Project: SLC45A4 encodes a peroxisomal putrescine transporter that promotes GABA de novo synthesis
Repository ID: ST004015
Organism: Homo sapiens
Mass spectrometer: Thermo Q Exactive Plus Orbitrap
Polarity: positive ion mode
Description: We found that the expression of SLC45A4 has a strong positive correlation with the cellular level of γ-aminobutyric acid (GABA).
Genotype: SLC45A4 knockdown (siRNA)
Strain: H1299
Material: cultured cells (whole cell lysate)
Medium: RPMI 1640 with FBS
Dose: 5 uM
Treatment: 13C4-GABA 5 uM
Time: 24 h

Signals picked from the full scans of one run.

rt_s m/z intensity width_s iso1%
424 297.991 5.1e5 12 10
424 218.033 3.9e5 20 10
424 124.024 3.8e5 24 -
425 206.077 4.1e5 24 -
425 199.039 3.8e5 18 -
425 242.052 3.8e5 18 11
425 339.017 3.0e5 12 12
426 338.967 3.7e5 16 -
426 158.012 9.3e5 25 -
427 162.112 1.5e6 9 8
431 129.066 1.1e6 9 -
432 136.091 3.3e5 10 -
435 151.096 6.2e5 824 -
435 360.180 3.3e5 97 -
436 120.066 1.1e6 21 5
438 361.221 5.5e5 99 -
438 378.248 9.3e5 100 21
446 79.044 2.5e6 12 -
446 76.040 3.4e5 11 -
448 90.055 3.1e6 9 4
460 136.078 9.1e5 2 -
461 90.073 2.9e5 2 -
463 89.067 6.7e5 2 -
464 274.051 3.2e5 24 -
466 88.070 6.3e5 4 -
467 147.076 1.7e7 15 6
467 130.050 5.1e6 15 5
467 101.071 3.9e5 17 -
467 169.058 2.5e6 12 6
467 175.077 1.6e6 12 -
467 329.178 4.1e5 8 10
468 136.078 1.5e7 15 6
468 153.095 1.1e7 15 -
468 176.084 1.0e7 11 6
468 155.105 4.0e6 15 14
468 135.072 3.4e6 15 -
468 84.045 1.1e6 15 -
468 88.061 6.0e5 15 -
468 198.065 4.6e5 18 -
468 108.084 5.0e6 11 -
468 104.071 2.0e6 11 5
468 185.032 6.6e5 11 6
468 191.051 4.3e5 11 -
468 345.143 3.9e5 14 13
468 158.073 3.4e5 11 -
468 107.081 3.2e5 10 -
468 91.058 8.0e5 11 -
468 87.045 5.3e5 16 -
468 177.105 4.3e5 14 -
468 87.064 4.2e5 14 -
469 192.057 2.6e6 12 -
469 152.089 5.9e5 14 -
469 134.066 2.9e5 12 -
469 107.100 1.0e6 15 -
469 86.061 3.4e5 13 -
469 158.060 2.7e5 11 -
469 154.102 7.1e7 15 -
469 90.073 1.9e6 13 -
469 89.067 1.5e6 12 6
469 153.104 1.1e6 15 -
470 88.070 7.4e5 7 -
470 233.075 5.1e5 20 -
470 212.155 4.6e5 16 -
471 252.069 3.7e5 20 -
475 146.117 6.0e5 13 8
479 110.057 6.8e5 19 -
487 133.061 2.8e6 24 -
498 280.092 3.3e5 7 8
499 258.110 4.9e6 7 9
499 136.078 8.6e5 2 -
499 104.107 7.5e5 9 5
510 338.967 3.3e5 28 10
510 262.981 2.8e5 47 -
513 136.078 2.8e5 4 -
515 216.063 4.0e5 7 6
516 326.102 2.8e5 7 12
516 189.087 2.7e5 7 9
517 188.175 3.0e5 46 -
520 297.991 5.1e5 27 -
520 339.017 2.8e5 27 -
527 268.010 3.3e5 11 -
528 136.078 2.8e5 9 -
528 518.060 3.5e5 5 -
528 227.033 1.4e6 8 8
528 333.060 1.3e6 5 10
529 480.113 4.8e5 4 17
529 148.060 6.2e7 7 6
529 84.045 3.2e6 7 5
529 246.028 4.5e5 9 9
529 287.054 4.3e5 9 -
529 170.042 3.8e5 5 -
529 355.042 3.8e5 6 -
529 130.050 6.4e6 7 5
529 102.055 1.3e6 7 -
530 268.060 3.2e5 8 11
531 493.090 5.8e5 6 18
533 419.274 4.1e5 105 -
533 330.072 2.1e6 8 10
533 146.980 8.0e5 10 5
533 308.090 1.7e7 8 11
533 144.982 1.8e6 9 -
534 306.075 3.1e5 10 12
534 406.058 3.7e5 10 -
535 346.037 5.5e5 9 -
535 391.233 5.4e5 11 -
541 134.045 8.7e5 16 -
543 218.033 4.5e5 62 -
545 200.023 4.2e6 66 -
546 241.049 2.7e6 65 -
548 201.026 2.9e5 64 -
550 158.012 1.1e6 81 -
554 180.978 6.0e5 127 -
556 222.005 1.4e6 129 7
556 199.039 4.6e5 64 -
558 338.967 4.8e5 33 -
580 348.070 4.7e5 12 12
581 608.088 4.8e5 7 21
585 664.115 9.0e5 7 24
587 136.062 1.6e6 15 6
587 123.055 1.2e6 13 -
587 156.077 7.2e5 42 -
593 305.097 4.9e5 6 13
610 383.203 2.9e5 195 -
610 168.123 3.3e5 701 -
628 428.036 3.2e5 29 12
668 322.076 1.3e6 10 12
668 344.058 3.6e5 10 13
675 218.984 3.6e5 142 5
679 259.960 3.9e5 236 -
688 196.189 5.9e5 26 -
694 180.161 1.4e6 36 3
701 508.002 3.8e5 29 13
714 419.274 4.1e5 160 -
725 184.073 4.8e6 40 5
725 193.130 4.7e6 40 6
725 175.119 4.6e6 32 7
725 215.111 3.5e5 37 -
725 206.055 3.6e5 37 -
729 129.158 3.3e5 40 5
731 120.102 3.4e5 40 -
750 139.135 1.7e6 36 6
750 122.108 6.3e5 36 4
769 155.163 5.5e5 20 -
801 242.641 4.7e5 13 24
819 142.948 6.9e5 272 -
924 262.981 9.2e5 275 -
958 164.930 4.4e5 302 -
979 134.081 6.7e5 603 -
988 122.081 2.6e6 651 -
1103 168.946 4.6e5 247 -
1112 234.917 3.0e5 237 -
1165 130.159 7.8e5 71 9
1234 102.128 5.7e5 67 -
1264 88.113 7.1e5 39 -
